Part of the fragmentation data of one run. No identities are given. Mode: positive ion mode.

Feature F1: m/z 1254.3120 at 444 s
120.0785	133
129.0997	129
136.0733	164
571.1608	127
615.1572	139
616.1661	1000
617.1711	437
618.1722	151
1232.3337	174
1233.3353	104

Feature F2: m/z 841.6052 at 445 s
120.0794	1000
129.1006	674
136.0739	806
183.1466	375
244.0891	419
284.1931	441
315.1238	419
326.1654	397
616.1661	846
617.1699	513

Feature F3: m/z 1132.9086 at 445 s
120.0794	591
129.1001	395
136.0736	614
183.1456	381
244.0883	439
315.1247	510
326.1658	439
616.1677	1000
617.1683	513
794.3922	401

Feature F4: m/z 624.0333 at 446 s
331.9523	23
393.9697	36
415.9712	22
455.9867	30
475.9927	34
477.9884	60
540.0054	133
558.0156	57
622.0293	1000
624.0325	25

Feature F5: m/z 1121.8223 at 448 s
120.0813	745
129.1017	664
136.0754	778
183.1483	747
204.1326	877
244.0912	781
284.1982	669
315.1271	718
326.1702	1000
794.4047	810

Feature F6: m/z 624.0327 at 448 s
331.9526	20
393.9698	25
413.9757	25
455.9863	26
475.9937	28
477.9884	49
540.0048	119
558.0155	43
622.0290	1000
624.0331	22

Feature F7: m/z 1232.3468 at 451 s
120.0795	149
129.1024	217
136.0740	177
143.1181	119
571.1753	185
572.1759	127
615.1655	1000
616.1719	565
617.1755	179
1232.3447	265

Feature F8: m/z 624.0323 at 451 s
331.9539	15
393.9695	37
413.9753	17
455.9861	27
475.9917	24
477.9878	47
540.0048	126
558.0162	43
622.0289	1000
624.0316	28

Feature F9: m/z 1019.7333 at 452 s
120.0799	681
129.1011	800
136.0749	1000
159.0899	340
183.1480	576
204.1328	397
240.1291	330
315.1242	263
326.1684	334
907.4839	267

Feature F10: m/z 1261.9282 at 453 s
120.0807	912
129.1021	619
136.0748	405
204.1329	713
314.1166	705
326.1700	1000
454.2257	530
794.3986	732
907.4870	454
1021.5732	374

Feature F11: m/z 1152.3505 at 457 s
120.0812	1000
121.0804	299
129.1012	511
136.0740	788
138.0566	577
159.0876	440
201.1226	307
226.1195	331
284.1274	314
616.1763	396

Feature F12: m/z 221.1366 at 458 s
121.0282	137
137.9628	171
149.0228	1000
150.0264	131
163.0427	67
164.9989	60
190.9984	71
192.0044	76
207.8762	61
210.0081	62

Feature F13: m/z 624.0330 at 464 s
393.9691	35
415.9711	24
455.9855	31
475.9923	33
477.9879	58
540.0056	138
541.0073	22
558.0163	38
622.0293	1000
624.0331	25

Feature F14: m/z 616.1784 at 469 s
221.1220	19
498.1545	45
499.1524	24
555.1846	37
556.1741	29
557.1659	407
558.1675	187
559.1639	21
614.1838	83
616.1789	1000

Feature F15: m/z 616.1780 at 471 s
148.0383	19
498.1529	53
540.0097	18
555.1664	27
557.1647	407
557.2844	20
558.1669	170
559.1683	40
614.1825	68
616.1776	1000

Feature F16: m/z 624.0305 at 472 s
331.9524	21
393.9691	31
413.9764	25
455.9865	25
475.9927	26
477.9886	56
540.0053	119
558.0142	49
622.0292	1000
624.0341	24

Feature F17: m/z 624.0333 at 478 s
393.9699	35
413.9759	22
415.9720	25
455.9860	23
475.9922	38
477.9888	57
540.0053	118
558.0152	39
622.0297	1000
624.0318	23

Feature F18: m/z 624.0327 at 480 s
393.9696	39
413.9754	27
415.9724	26
455.9858	35
475.9926	40
477.9881	51
540.0048	132
558.0149	50
622.0289	1000
624.0312	24

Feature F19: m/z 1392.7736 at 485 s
120.0803	379
126.0552	353
127.0385	236
138.0552	1000
168.0647	536
173.0554	239
177.1049	281
186.0774	250
204.0852	936
1392.7722	267

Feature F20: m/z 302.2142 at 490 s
107.0843	151
198.2211	329
252.2690	563
253.2707	203
256.2068	281
264.2666	685
265.2742	163
282.2790	1000
283.2809	273
285.1907	141

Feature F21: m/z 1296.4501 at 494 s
120.0819	966
129.1041	592
136.0734	369
148.0599	398
185.1685	501
186.0775	379
201.1224	388
204.0861	1000
263.0876	535
1272.0304	388

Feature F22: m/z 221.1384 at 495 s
96.9544	108
133.9325	108
137.9605	117
149.0228	1000
150.0238	122
150.9515	110
159.9243	112
168.9235	117
193.9264	110
209.0099	117

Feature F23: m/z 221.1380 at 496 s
121.0303	151
121.0622	105
132.9566	97
149.0215	1000
156.9867	83
158.0720	86
161.1306	97
163.1048	88
180.9071	93
201.8759	116

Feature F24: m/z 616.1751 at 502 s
184.0757	100
283.0077	75
301.0011	94
498.1579	80
518.2247	87
556.1627	75
557.1622	442
558.1680	143
614.1771	107
616.1741	1000

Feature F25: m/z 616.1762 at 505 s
134.0958	75
283.0169	207
337.2763	130
353.9426	79
498.1445	80
557.1604	567
558.1661	152
604.8403	80
614.1768	221
616.1750	1000

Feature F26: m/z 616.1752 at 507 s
250.0487	76
283.0194	78
292.1180	56
313.2655	75
555.1071	58
557.1597	416
558.1600	139
559.1704	84
614.1749	62
616.1742	1000

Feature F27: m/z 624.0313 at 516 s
393.9691	28
415.9716	18
455.9874	22
475.9928	28
477.9881	60
540.0052	125
541.0076	18
558.0151	37
622.0291	1000
624.0312	26

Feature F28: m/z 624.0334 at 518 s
393.9698	39
415.9701	23
455.9853	28
475.9904	33
477.9878	58
540.0049	128
541.0071	20
558.0153	49
622.0291	1000
624.0321	25

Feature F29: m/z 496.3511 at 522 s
104.1094	272
125.0023	122
166.0651	35
184.0782	1000
185.0795	92
258.1148	35
313.2787	70
478.3372	61
479.3404	20
496.3495	232

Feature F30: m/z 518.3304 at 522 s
104.1087	336
146.9843	223
184.0753	57
313.2781	232
314.2815	40
415.2266	33
459.2556	1000
460.2576	226
461.2601	44
518.3291	119

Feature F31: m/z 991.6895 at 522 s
104.1091	99
184.0768	221
478.3373	44
479.3386	12
496.3488	1000
497.3516	235
498.3531	35
510.3626	12
599.4488	13
991.6905	119

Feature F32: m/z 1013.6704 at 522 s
104.1085	337
184.0756	46
459.2563	321
460.2588	78
496.3472	90
510.3590	32
518.3304	1000
519.3323	282
520.3361	53
1013.6693	170

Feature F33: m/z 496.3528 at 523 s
104.1097	322
105.1123	18
125.0026	135
166.0655	42
184.0786	1000
185.0798	107
258.1149	43
313.2790	87
478.3376	73
496.3495	247

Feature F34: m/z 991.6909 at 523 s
104.1091	113
184.0764	264
185.0796	17
478.3371	58
479.3394	14
496.3487	1000
497.3511	239
498.3526	44
510.3628	14
991.6888	115

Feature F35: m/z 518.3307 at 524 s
104.1090	305
146.9840	219
184.0750	75
313.2790	303
314.2811	46
459.2556	1000
460.2573	232
461.2600	50
478.3358	41
518.3299	118

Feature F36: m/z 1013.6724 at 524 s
104.1090	384
184.0761	63
459.2556	336
460.2600	73
496.3459	107
497.3478	34
518.3293	1000
519.3347	292
520.3409	48
1013.6663	134

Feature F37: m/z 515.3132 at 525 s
104.1069	374
146.9815	170
184.0738	98
239.2391	72
313.2737	386
437.1895	83
449.1926	65
459.2470	1000
460.2488	118
478.3224	70

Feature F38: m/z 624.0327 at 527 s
393.9687	29
413.9739	21
415.9720	23
455.9854	25
475.9918	29
477.9877	53
540.0037	111
558.0150	45
622.0287	1000
624.0314	26

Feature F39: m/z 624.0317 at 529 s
331.9529	19
393.9694	24
413.9761	20
415.9709	20
455.9864	23
475.9925	32
477.9877	45
540.0045	115
558.0153	38
622.0287	1000

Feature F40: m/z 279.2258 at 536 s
104.1052	517
112.9883	611
136.9287	1000
156.8846	383
162.9435	439
167.0837	928
178.0715	619
179.0811	372
184.0682	675
195.0771	537

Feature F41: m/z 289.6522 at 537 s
124.9996	372
183.1021	225
184.0686	1000
196.9277	283
199.9328	322
237.9875	369
240.0938	227
252.9516	212
256.0040	320
256.0150	366

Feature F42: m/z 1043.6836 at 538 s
104.1051	152
120.0766	44
184.0692	314
504.3333	78
522.3442	1000
523.3495	270
524.3508	93
536.3535	38
537.3715	26
1043.6866	96

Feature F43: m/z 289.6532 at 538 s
104.1053	362
124.9973	365
183.0994	237
184.0695	1000
196.9270	215
199.9383	208
237.9896	438
240.0967	268
256.0008	702
259.0070	342

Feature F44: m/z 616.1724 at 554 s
119.0843	132
133.0853	152
166.0876	245
182.9929	132
255.2330	177
261.1420	134
290.0931	150
557.1601	263
558.1610	163
616.1747	1000

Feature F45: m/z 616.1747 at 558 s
131.0245	130
146.0933	137
177.1123	139
253.0088	125
255.2344	154
256.2314	157
498.1449	149
557.1596	225
558.1644	250
616.1722	1000

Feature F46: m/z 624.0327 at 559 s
393.9689	41
413.9765	21
415.9706	22
455.9841	29
475.9922	34
477.9877	52
540.0052	127
558.0142	46
622.0287	1000
624.0319	28

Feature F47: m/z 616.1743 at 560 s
129.1021	138
133.0863	157
255.2296	303
272.9282	140
281.2422	170
555.1654	142
557.1645	231
557.2465	165
558.1674	379
616.1758	1000

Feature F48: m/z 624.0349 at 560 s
393.9691	34
413.9749	20
455.9872	26
475.9924	40
477.9877	63
540.0050	126
541.0096	19
558.0175	39
622.0291	1000
624.0302	26

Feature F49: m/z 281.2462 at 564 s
118.9212	151
136.9316	448
149.0227	1000
150.0257	156
154.9415	187
156.8926	254
174.9007	144
192.9570	159
207.8761	122
210.9720	160

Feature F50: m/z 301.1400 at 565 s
104.9860	201
121.0134	1000
136.9352	162
137.0064	779
153.0036	531
155.0152	238
171.0156	393
203.0905	289
221.1055	163
301.1382	214

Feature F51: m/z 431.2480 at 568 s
97.1036	70
104.1086	75
112.9975	618
114.0022	90
117.0738	75
157.9660	85
161.1285	79
169.0223	1000
170.0234	91
241.0918	95

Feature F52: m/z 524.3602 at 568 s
104.1050	166
124.9974	56
166.0583	21
184.0698	1000
185.0726	56
258.1037	26
341.2968	46
506.3480	38
507.3542	14
524.3593	149

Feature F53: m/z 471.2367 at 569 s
112.9964	245
115.9613	154
121.0971	106
134.9792	297
209.0171	185
235.0541	108
297.0563	101
337.2643	412
377.2587	225
471.2393	1000

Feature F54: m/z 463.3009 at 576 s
155.0085	88
169.0254	44
294.3143	1000
295.3167	134
312.3259	236
313.3310	43
337.2771	43
392.2912	171
448.3134	143
463.3014	490

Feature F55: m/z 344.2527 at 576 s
116.0450	183
173.1673	129
240.2615	1000
240.9491	119
252.2638	188
254.8593	158
255.2073	121
264.2626	175
298.2487	423
344.2509	846

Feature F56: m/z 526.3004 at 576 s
98.9814	102
124.9977	85
155.0059	143
173.0179	174
184.0682	276
341.2955	1000
342.2986	219
354.2913	140
355.2930	91
421.2597	80

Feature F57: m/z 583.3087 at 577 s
98.9778	200
124.0793	246
145.0240	265
152.0588	234
155.0058	1000
267.2611	202
297.1113	376
341.2959	366
348.3177	200
558.0013	319

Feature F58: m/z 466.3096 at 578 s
98.9807	31
155.0033	81
294.3029	1000
295.3056	202
296.3096	24
312.3117	237
313.3152	61
392.2740	63
448.3002	63
466.3083	95

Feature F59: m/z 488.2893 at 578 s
121.9490	91
145.9931	131
168.9456	104
176.9865	486
194.9881	99
312.3087	188
383.1488	91
445.2492	1000
446.2524	337
488.2933	150

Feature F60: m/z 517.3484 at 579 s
113.0582	96
135.1096	81
157.0018	78
168.9863	85
180.9129	86
195.8885	75
207.0117	78
431.1285	95
433.8775	80
517.3483	1000

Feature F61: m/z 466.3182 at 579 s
98.9817	29
155.0064	69
294.3080	1000
295.3106	190
296.3130	28
312.3178	220
313.3201	55
392.2806	45
448.3068	47
466.3170	91

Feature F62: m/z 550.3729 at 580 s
104.1042	166
124.9960	83
184.0690	1000
185.0728	77
236.9639	38
258.1035	61
285.9459	55
286.9380	29
532.3565	34
550.3699	212

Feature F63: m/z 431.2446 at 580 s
100.9839	43
112.9979	188
125.9889	45
162.9436	57
169.0214	164
188.0189	44
238.9938	46
311.2145	42
381.2551	55
429.3070	1000

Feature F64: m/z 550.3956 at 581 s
104.1080	218
125.0013	66
166.0680	59
184.0767	1000
185.0784	53
229.9297	61
283.2671	91
367.3217	55
532.3815	70
550.3921	147

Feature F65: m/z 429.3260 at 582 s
103.0785	55
113.0009	147
169.0290	275
228.9696	52
250.9095	56
274.8430	52
307.1401	52
314.2825	52
375.3177	53
429.3252	1000

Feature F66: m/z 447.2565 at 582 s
93.0742	164
113.0021	576
134.9849	284
169.0286	1000
175.1533	168
187.0427	248
209.0219	229
313.2810	454
337.2764	650
447.2558	490

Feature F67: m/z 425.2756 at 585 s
109.1048	41
113.0028	724
123.1185	36
169.0304	994
170.0338	48
187.0417	94
239.2427	64
257.2526	45
313.2811	1000
314.2849	195

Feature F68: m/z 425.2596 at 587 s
109.0990	56
112.9987	633
123.1134	34
169.0235	881
170.0260	33
187.0335	81
239.2339	42
257.2436	31
313.2688	1000
314.2721	196

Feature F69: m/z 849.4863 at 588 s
112.9956	123
169.0179	1000
177.1035	55
187.0276	78
239.2248	63
283.2493	103
313.2593	895
314.2623	231
407.2370	337
408.2392	73

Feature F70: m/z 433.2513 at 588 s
112.9947	704
121.0964	349
135.1118	269
162.9075	137
168.9913	157
169.0191	1000
173.9863	176
181.0304	144
184.9805	127
259.0511	181

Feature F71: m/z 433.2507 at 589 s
59.0677	100
112.9952	540
114.0342	91
169.0185	1000
169.0581	110
170.9838	107
205.1904	94
245.0360	123
311.2815	159
335.0833	115

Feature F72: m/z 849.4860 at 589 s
112.9948	74
169.0184	1000
170.0222	91
187.0296	90
283.2484	102
309.2609	64
313.2586	984
314.2623	265
407.2353	404
408.2396	89

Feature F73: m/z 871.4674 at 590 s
133.0781	48
134.9759	45
169.0180	198
313.2578	123
337.2576	59
339.2729	139
433.2505	58
447.2270	1000
448.2314	211
450.2472	47

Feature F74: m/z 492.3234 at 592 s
130.9895	163
155.0057	217
161.1239	217
169.0399	183
202.9335	308
320.3163	1000
321.3271	244
338.3275	217
387.1036	174
463.1868	214

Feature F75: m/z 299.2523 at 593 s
68.0295	94
105.0673	171
109.0975	200
117.0669	145
133.0992	1000
137.1284	126
159.1127	128
161.1231	140
173.1294	125
233.8972	122

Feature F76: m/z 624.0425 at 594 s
393.9752	41
413.9830	23
415.9763	20
455.9932	24
475.9999	35
477.9967	52
540.0140	127
558.0243	50
622.0389	1000
624.0433	21

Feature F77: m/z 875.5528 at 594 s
113.0011	203
169.0279	1000
309.2827	676
310.2849	237
313.2774	407
339.2955	643
340.2956	232
407.2613	200
447.2529	456
448.2535	191

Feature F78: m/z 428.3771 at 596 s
113.0015	485
114.0061	116
144.1013	194
169.0265	1000
170.0289	175
313.2767	298
314.2798	920
315.2819	142
369.2999	127
428.3763	791

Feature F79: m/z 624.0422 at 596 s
331.9576	19
393.9736	34
413.9801	20
455.9921	19
475.9988	25
477.9933	42
540.0109	121
558.0209	39
622.0356	1000
624.0380	23

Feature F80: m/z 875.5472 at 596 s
113.0017	210
133.0875	322
169.0274	1000
309.2827	478
313.2756	507
339.2907	536
340.2944	191
407.2573	206
447.2501	341
448.2513	205

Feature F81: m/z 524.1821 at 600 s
184.0736	287
211.9137	412
212.9279	345
227.9449	262
229.9258	840
230.9344	255
247.9333	377
257.9590	291
285.9516	1000
341.3022	324

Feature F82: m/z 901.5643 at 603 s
113.0004	92
169.0275	1000
187.0375	112
265.2545	49
339.2914	903
340.2944	229
341.2982	49
433.2733	348
434.2769	94
473.2681	64

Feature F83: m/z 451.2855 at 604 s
109.1028	54
113.0010	667
121.1021	59
135.1181	72
149.1338	50
169.0277	1000
170.0315	59
187.0382	73
339.2925	981
340.2953	257

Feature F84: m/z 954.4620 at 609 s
258.9672	242
333.9279	496
339.2873	1000
340.2874	324
351.9377	665
504.1886	405
507.1925	438
599.1843	271
616.1785	419
672.2082	253

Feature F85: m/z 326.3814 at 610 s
111.0839	45
149.0202	61
179.0886	39
184.2112	67
186.2231	269
215.8852	58
228.9384	42
240.8741	42
243.8852	64
326.3795	1000

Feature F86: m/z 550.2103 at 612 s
211.9220	476
212.9284	404
227.9524	767
229.9312	981
230.9392	255
247.9422	777
257.9651	386
285.9585	1000
286.9618	302
486.2058	253

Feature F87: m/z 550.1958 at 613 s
211.9168	358
212.9220	322
227.9398	241
229.9267	354
230.9349	270
239.9481	240
247.9389	396
255.9423	256
285.9531	1000
286.9571	204

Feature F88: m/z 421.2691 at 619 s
113.0013	630
123.1179	111
155.0123	276
160.0172	118
169.0258	1000
239.8573	118
268.1102	119
313.2714	227
331.2557	143
336.9966	145

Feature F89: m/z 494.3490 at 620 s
155.0099	122
156.9605	140
168.9538	183
322.3382	1000
323.3426	198
339.2827	119
340.3477	316
341.3456	119
463.2118	222
494.3447	239

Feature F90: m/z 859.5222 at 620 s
112.9972	290
133.0858	203
169.0224	1000
311.2870	615
312.2915	258
339.2820	807
340.2839	197
409.2607	291
433.2617	243
447.2371	132

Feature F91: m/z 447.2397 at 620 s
109.0992	104
112.9972	885
134.9774	204
169.0213	593
187.0332	130
265.2714	94
313.2636	104
339.2817	1000
370.2944	122
447.2420	199

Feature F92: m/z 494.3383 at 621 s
156.9532	101
184.0622	119
322.3322	1000
323.3328	316
340.3405	300
341.3451	191
413.3055	185
414.3003	116
420.3014	98
494.3381	132

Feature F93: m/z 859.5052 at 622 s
112.9959	180
129.0978	126
169.0181	1000
311.2796	275
312.2832	177
339.2736	478
340.2787	217
341.2927	134
409.2525	137
433.2491	370

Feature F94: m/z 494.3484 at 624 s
155.0057	85
322.3388	1000
323.3411	295
340.3476	227
341.3507	72
369.2915	49
413.3145	85
420.3133	93
476.3402	87
494.3484	145

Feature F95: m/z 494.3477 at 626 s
155.0052	122
169.0232	117
184.0663	99
322.3388	1000
323.3427	280
340.3470	618
369.2855	148
413.3125	99
420.3120	129
494.3467	174

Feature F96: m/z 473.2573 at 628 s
112.9972	179
134.9800	366
169.0243	159
209.0132	162
265.2411	134
339.2836	315
340.2870	156
341.2986	516
379.2798	209
473.2598	1000

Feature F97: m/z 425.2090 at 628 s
112.9981	757
114.0041	126
169.0239	679
210.9373	120
308.0004	108
313.2689	1000
314.2733	178
315.2804	170
365.1898	161
425.2052	236

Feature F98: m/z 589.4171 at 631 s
166.0870	94
174.0721	86
228.9351	86
236.9899	86
260.9644	125
311.2831	103
387.2464	97
467.5669	94
558.0030	139
589.4182	1000

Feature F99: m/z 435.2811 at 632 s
107.0823	35
112.9989	791
113.0254	48
115.0018	38
139.0141	33
151.1430	38
169.0235	1000
169.9957	36
170.0279	122
433.2614	51

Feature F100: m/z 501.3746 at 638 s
133.9715	131
136.0989	116
169.0276	131
173.1347	119
185.0450	110
191.0030	108
195.9216	101
198.0838	125
394.9812	99
501.3727	1000

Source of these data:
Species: Homo sapiens
MS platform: maXis
Study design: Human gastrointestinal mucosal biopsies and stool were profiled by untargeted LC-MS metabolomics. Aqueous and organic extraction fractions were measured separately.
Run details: method: aqueous extract, maXis; material: gastrointestinal mucosal biopsy or stool
Title: Human dataset
